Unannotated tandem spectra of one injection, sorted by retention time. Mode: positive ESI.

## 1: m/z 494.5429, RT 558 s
149.1620 (43), 164.1146 (56), 211.2013 (33), 236.8889 (38), 242.2852 (45)
243.0453 (40), 250.0793 (43), 267.1575 (33), 269.0605 (32), 269.1617 (32)
270.3155 (100), 285.2447 (31), 353.1497 (49), 404.2329 (49), 425.1428 (34)
449.3556 (32), 476.2563 (38), 477.3575 (30), 480.7751 (42), 491.2960 (33)
491.3312 (32), 491.6533 (47), 492.3287 (34), 492.4214 (41), 492.4744 (32)
492.5332 (30)

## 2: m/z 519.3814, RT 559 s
91.0524 (14), 95.0851 (16), 107.0862 (12), 111.0495 (13), 111.1145 (12)
119.0902 (16), 121.1010 (12), 151.1421 (12), 154.0553 (15), 172.1183 (14)
201.7959 (12), 212.2117 (13), 217.1625 (14), 250.1232 (12), 254.2823 (16)
261.1382 (12), 273.1761 (12), 276.2039 (14), 280.2404 (12), 285.2401 (100)
286.2429 (32), 287.8810 (12), 291.1966 (41), 292.1971 (25), 293.2133 (37)
337.2184 (13), 381.2275 (13), 413.2653 (12), 417.1664 (15), 439.1918 (16)
501.3910 (48), 503.4098 (32), 504.4088 (13), 517.2448 (12), 517.3301 (36)
517.8391 (43)

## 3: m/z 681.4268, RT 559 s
107.0853 (9), 131.0769 (8), 131.1134 (9), 135.1177 (9), 140.0617 (9)
169.0978 (9), 177.0459 (8), 199.1472 (10), 211.2121 (8), 217.1606 (19)
218.1686 (10), 241.1655 (10), 283.1697 (9), 285.2424 (100), 286.2473 (22)
290.0732 (8), 291.1982 (14), 293.2132 (14), 307.1842 (9), 309.2097 (14)
310.2128 (9), 313.2833 (8), 315.2059 (8), 343.1942 (11), 362.9363 (9)
370.2024 (9), 453.2462 (17), 519.4039 (63), 520.4055 (23), 520.5132 (9)
585.4024 (11), 645.4244 (11), 663.4469 (17), 664.4576 (13), 664.5522 (9)
678.4516 (23)

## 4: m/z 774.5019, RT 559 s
185.0426 (5), 201.0342 (4), 211.2026 (7), 229.2122 (6), 243.0809 (5)
259.2046 (5), 272.0851 (4), 285.2408 (30), 301.0934 (4), 315.1107 (4)
333.2434 (4), 349.2360 (9), 357.1512 (5), 367.2458 (4), 371.1684 (4)
385.1926 (5), 425.1788 (13), 429.1722 (4), 465.2109 (7), 469.2792 (37)
505.2415 (5), 533.2667 (4), 541.3016 (14), 561.4564 (13), 611.3748 (7)
625.3875 (4), 651.4069 (11), 653.3852 (100), 654.3973 (6), 691.4328 (5)
693.4174 (33), 705.4534 (12), 733.4516 (89), 734.4625 (5), 761.4780 (18)
762.4938 (4)

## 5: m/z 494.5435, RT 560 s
90.9746 (71), 111.0789 (84), 197.9582 (84), 226.9486 (57), 238.0051 (79)
242.2810 (59), 251.1282 (84), 267.1671 (84), 270.3055 (77), 276.7896 (70)
309.0601 (70), 313.2762 (75), 315.2236 (80), 330.1514 (62), 381.2285 (86)
385.2386 (84), 386.2362 (62), 406.2318 (82), 425.1245 (71), 457.1171 (70)
467.2525 (75), 478.7740 (73), 479.3882 (64), 490.1475 (71), 492.5490 (100)

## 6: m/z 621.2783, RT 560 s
123.0821 (5), 178.1808 (5), 330.2306 (5), 351.2444 (4), 353.9536 (4)
358.8603 (4), 365.2126 (5), 395.7189 (4), 406.2312 (5), 427.2702 (6)
433.2199 (4), 448.2130 (7), 464.2411 (4), 473.2307 (4), 474.2411 (8)
482.0230 (4), 486.8851 (5), 489.2549 (6), 505.2524 (4), 506.2302 (6)
508.2764 (5), 516.2534 (4), 517.2454 (6), 520.2311 (4), 531.2783 (5)
533.2432 (4), 535.2717 (100), 536.2709 (67), 536.5588 (4), 537.2657 (11)
538.8693 (4), 539.2482 (5), 617.4312 (6), 619.2642 (4), 619.3198 (5)
619.3964 (4)

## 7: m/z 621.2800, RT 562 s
194.1460 (3), 211.2297 (4), 237.1672 (3), 275.1461 (4), 293.2095 (4)
366.9427 (3), 447.2105 (4), 448.2146 (5), 462.2445 (6), 489.2652 (6)
505.2343 (4), 506.2332 (11), 506.2682 (4), 507.2353 (4), 507.2713 (5)
517.2538 (6), 533.2448 (5), 534.2614 (5), 535.2694 (100), 536.2748 (48)
537.2762 (17), 552.7098 (3), 561.5642 (4), 606.1030 (3), 617.4407 (5)
618.4354 (5), 619.4236 (4)

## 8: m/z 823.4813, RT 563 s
123.0798 (30), 185.0447 (31), 195.0510 (30), 201.0189 (33), 243.0882 (27)
250.2361 (27), 301.0961 (33), 307.2290 (27), 313.2707 (34), 347.2177 (29)
349.2331 (27), 365.2407 (31), 365.3015 (30), 415.1440 (27), 469.2742 (42)
497.3118 (40), 498.3196 (30), 524.2968 (35), 569.3198 (69), 573.3209 (36)
584.3395 (37), 647.5272 (32), 679.4346 (39), 723.4714 (38), 735.4268 (41)
735.4700 (41), 737.4457 (66), 738.4515 (56), 755.4987 (53), 763.4957 (51)
776.4810 (27), 777.4734 (100), 778.4757 (43), 779.4608 (45), 821.1706 (33)
821.5038 (93)

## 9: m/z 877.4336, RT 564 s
214.9686 (35), 223.1310 (45), 226.9543 (72), 227.9628 (40), 259.0699 (54)
270.1808 (32), 270.9926 (59), 291.1889 (31), 299.2137 (30), 369.1151 (38)
373.2329 (30), 381.1950 (30), 387.0338 (39), 441.2036 (34), 496.3275 (33)
497.2863 (30), 537.2904 (30), 561.2625 (31), 583.2543 (53), 583.5134 (31)
584.2532 (48), 621.2215 (42), 622.2327 (45), 629.4841 (42), 671.3197 (54)
741.8994 (43), 767.4020 (32), 807.5175 (100), 808.5297 (68), 809.5400 (45)
829.5211 (38), 859.4714 (42), 861.4705 (32), 874.4716 (42), 875.5186 (43)
875.5654 (46)

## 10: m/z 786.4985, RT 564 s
143.0853 (24), 154.0032 (26), 173.1341 (28), 199.1469 (25), 201.1638 (29)
229.1663 (24), 241.1528 (28), 249.1543 (23), 251.1594 (27), 261.2187 (24)
275.1982 (24), 309.2050 (47), 313.2711 (34), 319.2106 (25), 349.2517 (26)
367.2414 (35), 398.7253 (28), 479.3221 (25), 485.2703 (29), 495.2921 (100)
519.2903 (26), 535.2725 (31), 537.2904 (26), 547.4399 (34), 563.4240 (27)
602.2680 (27), 603.4531 (44), 605.4755 (25), 606.4724 (48), 609.4392 (34)
610.5002 (29), 611.4994 (32), 615.2454 (27), 648.2560 (24), 782.5135 (32)
783.4990 (26)

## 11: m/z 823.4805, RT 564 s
183.0672 (22), 197.1243 (22), 200.1057 (22), 201.0273 (22), 226.9569 (24)
239.2558 (31), 275.2021 (30), 288.9315 (27), 313.2706 (58), 314.2793 (33)
315.1049 (36), 349.2330 (40), 395.2082 (22), 423.2317 (25), 423.2767 (26)
429.1772 (26), 434.2544 (25), 466.5334 (33), 497.3098 (44), 498.8978 (24)
511.3181 (23), 513.2820 (22), 556.8627 (23), 569.3230 (39), 601.4476 (33)
602.4192 (22), 603.5187 (25), 647.5416 (22), 670.6133 (28), 685.7775 (30)
689.8433 (23), 778.5394 (27), 779.4746 (31), 817.3140 (23), 820.6400 (24)
821.4981 (100)

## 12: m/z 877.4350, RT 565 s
126.0517 (29), 192.0056 (29), 241.0940 (30), 259.0816 (51), 279.9801 (29)
289.7981 (36), 314.8698 (27), 330.0279 (27), 387.1747 (29), 391.2657 (28)
456.2656 (34), 456.8482 (32), 495.2399 (28), 544.2902 (31), 547.3910 (29)
583.2517 (100), 584.2524 (37), 585.2513 (49), 621.2278 (76), 627.4683 (32)
653.4724 (30), 662.3212 (27), 749.2677 (35), 767.3907 (29), 805.4829 (34)
807.3992 (48), 807.5224 (87), 808.5210 (45), 809.5410 (49), 813.5030 (34)
827.4844 (42), 829.4919 (53), 834.5452 (29), 850.3441 (28), 873.5592 (30)
875.5010 (29)

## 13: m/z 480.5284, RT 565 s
167.0695 (94), 170.9945 (83), 180.0371 (67), 198.0951 (85), 254.2787 (87)
267.2610 (82), 269.1872 (78), 280.2665 (78), 301.2170 (100), 345.2612 (82)
369.2373 (72), 382.4393 (70), 414.9776 (74), 474.1945 (87), 477.2285 (70)

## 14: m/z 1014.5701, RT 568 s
149.1328 (19), 215.1324 (27), 226.9503 (19), 236.1512 (20), 270.9898 (22)
300.1306 (19), 345.0068 (19), 345.2989 (18), 347.2344 (37), 362.9211 (19)
365.2413 (19), 414.2409 (29), 425.1631 (19), 497.3131 (21), 498.3076 (23)
517.2584 (19), 528.3004 (100), 538.4313 (20), 544.3073 (28), 574.2609 (18)
574.2991 (21), 591.2694 (37), 610.5216 (23), 624.2433 (21), 679.4043 (19)
807.5226 (74), 808.5238 (43), 810.5456 (22), 877.4820 (44), 878.4670 (29)
897.5129 (19), 968.5128 (20), 971.5561 (19), 985.7632 (18), 1006.7556 (20)
1012.5796 (20)

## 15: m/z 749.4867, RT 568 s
118.0759 (10), 121.1185 (10), 127.1536 (12), 145.1018 (21), 161.1275 (16)
175.1102 (10), 197.1415 (13), 239.2475 (10), 255.1049 (11), 259.2008 (25)
260.2069 (17), 311.2611 (39), 312.2579 (12), 313.2375 (10), 313.2752 (42)
314.2791 (14), 329.2769 (11), 351.2411 (10), 365.2831 (10), 404.2487 (10)
457.3214 (11), 493.2760 (13), 495.2585 (18), 497.3068 (23), 498.3227 (16)
586.4545 (10), 587.4666 (100), 588.4695 (34), 589.4730 (21), 591.5022 (13)
661.4776 (11), 695.4856 (11), 731.5029 (17), 733.5216 (17), 746.8426 (10)
747.4700 (38)

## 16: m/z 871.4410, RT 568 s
251.0968 (15), 299.1951 (15), 313.2765 (37), 333.2025 (19), 333.2374 (14)
353.2641 (23), 371.2162 (18), 373.2291 (21), 374.2432 (14), 505.7900 (14)
537.3010 (26), 577.2304 (19), 583.2462 (29), 597.2070 (15), 611.4625 (52)
612.4667 (24), 613.4702 (13), 625.4415 (22), 627.4548 (36), 643.4550 (25)
644.4591 (13), 794.0544 (13), 805.5043 (23), 806.4767 (14), 807.5245 (100)
808.5183 (61), 824.4962 (20), 829.5038 (25), 837.4763 (46), 838.4674 (32)
853.4724 (32), 854.4750 (23), 867.5568 (18), 867.6010 (13), 869.4669 (61)
869.5913 (15)

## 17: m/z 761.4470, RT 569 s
120.9719 (9), 135.1155 (7), 145.0540 (7), 146.1057 (7), 159.1131 (8)
203.0561 (7), 211.2035 (12), 219.1759 (10), 241.0730 (7), 243.0842 (7)
243.1384 (8), 262.8747 (7), 286.2548 (10), 311.2616 (19), 313.2731 (8)
315.1946 (27), 316.2018 (9), 317.2092 (10), 349.2470 (7), 349.2823 (7)
362.1523 (7), 362.9177 (8), 451.3322 (11), 469.2773 (100), 470.2845 (13)
522.5952 (11), 533.2714 (43), 534.2651 (8), 585.4528 (31), 603.4690 (8)
606.4966 (8), 608.3849 (7), 651.4436 (7), 689.3644 (7), 758.5065 (9)
758.6173 (7)

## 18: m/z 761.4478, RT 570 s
109.0267 (11), 147.1186 (14), 153.1305 (12), 157.1012 (21), 159.1181 (14)
179.0669 (11), 183.0677 (13), 187.1126 (14), 193.1412 (12), 211.2045 (26)
226.1760 (15), 235.1585 (13), 243.0760 (11), 277.2105 (11), 279.1323 (11)
285.2152 (12), 285.2429 (35), 286.2526 (13), 313.2757 (12), 315.1948 (22)
408.2522 (11), 423.7529 (12), 469.2797 (100), 470.2802 (29), 507.4263 (14)
517.3176 (12), 533.2755 (24), 534.2691 (19), 547.3251 (12), 581.4084 (14)
589.4786 (12), 647.4572 (14), 661.9030 (13), 747.4949 (15), 750.8666 (13)
757.4741 (13)

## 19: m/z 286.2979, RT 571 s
124.1289 (100), 174.0953 (98), 230.1349 (100), 273.1500 (98), 284.2978 (88)

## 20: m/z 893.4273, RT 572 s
259.0836 (16), 260.0872 (15), 270.9833 (34), 286.9821 (24), 289.0070 (24)
329.0301 (30), 362.9471 (15), 387.0345 (19), 497.2946 (16), 567.2711 (20)
583.2557 (100), 584.2587 (24), 585.2045 (16), 585.2474 (15), 627.4531 (22)
637.2395 (18), 655.2686 (29), 656.2582 (26), 711.3405 (18), 712.3459 (17)
755.3640 (16), 756.3572 (16), 761.4808 (22), 762.4997 (16), 766.3898 (25)
768.3788 (20), 847.4285 (20), 848.4248 (16), 849.4221 (15), 871.4328 (23)
875.4497 (46), 876.4526 (34), 889.4681 (19), 890.5717 (19), 891.4504 (83)
891.5711 (16)

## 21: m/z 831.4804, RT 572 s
173.1457 (22), 209.1179 (20), 243.0913 (24), 257.1908 (44), 259.1990 (24)
261.0510 (21), 275.2011 (57), 283.0466 (32), 299.0669 (22), 313.2742 (100)
314.2757 (29), 331.2296 (21), 349.2351 (25), 498.3336 (21), 499.2492 (21)
513.2687 (20), 533.2755 (22), 535.2884 (22), 539.2944 (38), 539.4359 (21)
549.2783 (27), 563.2904 (29), 569.4561 (23), 587.4658 (41), 588.4727 (40)
605.4805 (20), 611.4622 (23), 655.3795 (21), 701.4200 (21), 734.4272 (28)
743.4427 (44), 761.4921 (31), 762.4924 (38), 764.4943 (31), 828.5250 (35)
829.5083 (25)

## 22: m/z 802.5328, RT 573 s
151.1443 (7), 243.0872 (12), 269.1938 (8), 285.2427 (7), 293.2164 (10)
309.2136 (7), 313.2734 (39), 333.2054 (15), 349.2071 (7), 349.2361 (10)
467.5702 (9), 475.3251 (13), 495.2904 (16), 497.3097 (100), 498.3196 (20)
499.2670 (8), 507.4050 (14), 508.4101 (12), 533.2755 (11), 548.0225 (7)
551.2825 (46), 579.4461 (9), 588.4637 (8), 591.3171 (8), 610.3830 (8)
645.4597 (12), 679.4025 (15), 695.4387 (16), 709.4476 (13), 719.4320 (16)
721.7490 (7), 740.4096 (8), 759.4628 (20), 776.8138 (7), 782.0253 (8)
787.4880 (9)

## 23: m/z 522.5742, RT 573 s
119.0813 (24), 135.1175 (24), 138.0573 (25), 184.8785 (23), 202.0586 (24)
222.0997 (22), 227.0323 (32), 255.1140 (25), 268.2984 (22), 288.9214 (29)
301.7251 (26), 311.2993 (26), 316.8576 (23), 329.3631 (22), 377.2653 (30)
382.8287 (25), 408.0180 (24), 409.2370 (27), 417.2389 (25), 440.2010 (24)
440.7021 (23), 456.8313 (26), 477.2156 (27), 486.4679 (31), 516.6693 (27)
519.2971 (22), 519.4459 (28), 519.5639 (37), 520.2763 (30), 520.4332 (30)
520.5835 (100)

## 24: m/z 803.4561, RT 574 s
90.9763 (13), 145.0522 (14), 199.0346 (12), 202.1293 (11), 215.1379 (12)
239.2387 (22), 240.2340 (12), 313.2759 (28), 314.2728 (16), 314.3121 (15)
333.2023 (21), 416.3532 (12), 469.2692 (17), 470.2775 (12), 475.3284 (15)
492.5529 (13), 493.3863 (15), 495.2850 (17), 497.3040 (100), 497.4188 (20)
498.3117 (15), 507.4032 (31), 519.2885 (17), 548.2693 (16), 551.2845 (38)
552.2883 (20), 587.4588 (21), 627.6180 (15), 645.4716 (20), 679.3968 (16)
709.4420 (21), 731.4745 (12), 759.2590 (12), 759.4658 (23), 787.5087 (14)
800.4789 (14)

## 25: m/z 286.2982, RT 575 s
157.0336 (38), 158.9673 (46), 160.0858 (44), 160.1211 (40), 161.1249 (59)
187.1477 (45), 197.2252 (51), 199.1752 (42), 220.9377 (42), 226.9575 (43)
230.8869 (49), 231.2530 (49), 243.1536 (40), 261.1476 (46), 268.3197 (56)
274.2163 (42), 282.2862 (43), 284.2950 (93), 284.3290 (100)

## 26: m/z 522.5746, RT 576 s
173.1717 (35), 202.8627 (35), 213.1109 (29), 226.9602 (30), 231.9916 (40)
252.8771 (36), 270.3091 (38), 271.3235 (100), 272.1962 (30), 279.8202 (27)
285.7368 (48), 289.1446 (29), 296.2672 (28), 321.8720 (30), 330.9648 (28)
349.3370 (27), 367.2095 (28), 374.2292 (29), 385.1729 (28), 388.8539 (33)
393.2837 (30), 454.1722 (38), 463.6621 (30), 479.8361 (27), 483.5137 (28)
485.3470 (30), 489.3205 (33), 498.8488 (27), 503.3214 (29), 505.3996 (43)
519.3232 (34), 519.6077 (29), 520.3507 (27), 520.5750 (43), 520.8557 (29)

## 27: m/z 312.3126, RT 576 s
120.8796 (87), 156.9062 (81), 174.8677 (92), 174.9335 (79), 310.3139 (100)

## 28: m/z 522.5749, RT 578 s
115.1145 (27), 160.0831 (23), 173.1587 (24), 208.0199 (34), 214.1523 (20)
243.1408 (27), 270.3122 (100), 271.3203 (24), 284.2921 (23), 297.1208 (22)
313.1488 (32), 313.2741 (44), 314.2838 (22), 344.8213 (23), 385.0903 (32)
388.8524 (18), 393.8286 (26), 396.1939 (27), 407.2866 (21), 424.6986 (22)
425.2073 (21), 430.7323 (25), 435.1174 (23), 436.9833 (23), 438.2447 (20)
456.8354 (20), 465.3735 (20), 482.5209 (24), 488.2470 (23), 488.8276 (24)
516.2227 (23), 516.8410 (42), 518.6296 (21), 518.8155 (20), 520.4668 (21)
520.5862 (56)

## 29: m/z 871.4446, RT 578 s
133.1032 (12), 230.9912 (15), 299.2008 (16), 313.2701 (18), 315.1935 (13)
331.1852 (16), 353.1583 (15), 353.2643 (16), 354.2636 (13), 366.2606 (13)
373.2325 (28), 389.2292 (16), 391.2371 (14), 497.3108 (20), 579.2861 (24)
611.4605 (100), 612.4585 (41), 613.4738 (15), 615.2134 (12), 627.4561 (56)
627.5150 (12), 628.4645 (13), 643.4528 (25), 795.4238 (20), 796.4308 (14)
805.5054 (50), 806.5085 (51), 807.4984 (16), 837.4741 (81), 837.5671 (12)
838.4778 (29), 839.4774 (39), 853.4722 (47), 854.4674 (25), 867.5552 (18)
869.4664 (25)

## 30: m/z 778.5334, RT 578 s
226.9500 (10), 264.2666 (23), 267.1610 (13), 273.1854 (9), 282.2787 (30)
285.2404 (9), 291.1984 (24), 300.2882 (19), 313.2746 (29), 318.3044 (10)
371.1595 (13), 373.1136 (12), 415.1545 (9), 469.2765 (20), 470.2784 (11)
523.3942 (16), 541.2979 (10), 542.2950 (10), 566.5125 (27), 584.5301 (26)
585.5183 (12), 602.5336 (100), 603.4518 (16), 603.5365 (39), 604.5345 (15)
613.4849 (11), 614.4832 (10), 651.4147 (9), 653.3910 (11), 654.3921 (9)
693.4127 (17), 694.4244 (9), 733.4503 (35), 734.4407 (12), 765.5229 (10)
776.5574 (9)

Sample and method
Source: Cyanobacteria
MS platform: maXis
Preparation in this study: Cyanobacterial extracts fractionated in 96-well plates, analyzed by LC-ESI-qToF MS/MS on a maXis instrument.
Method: LC-ESI-qToF MS/MS, maXis
Dataset: Cyanobacteria
Repository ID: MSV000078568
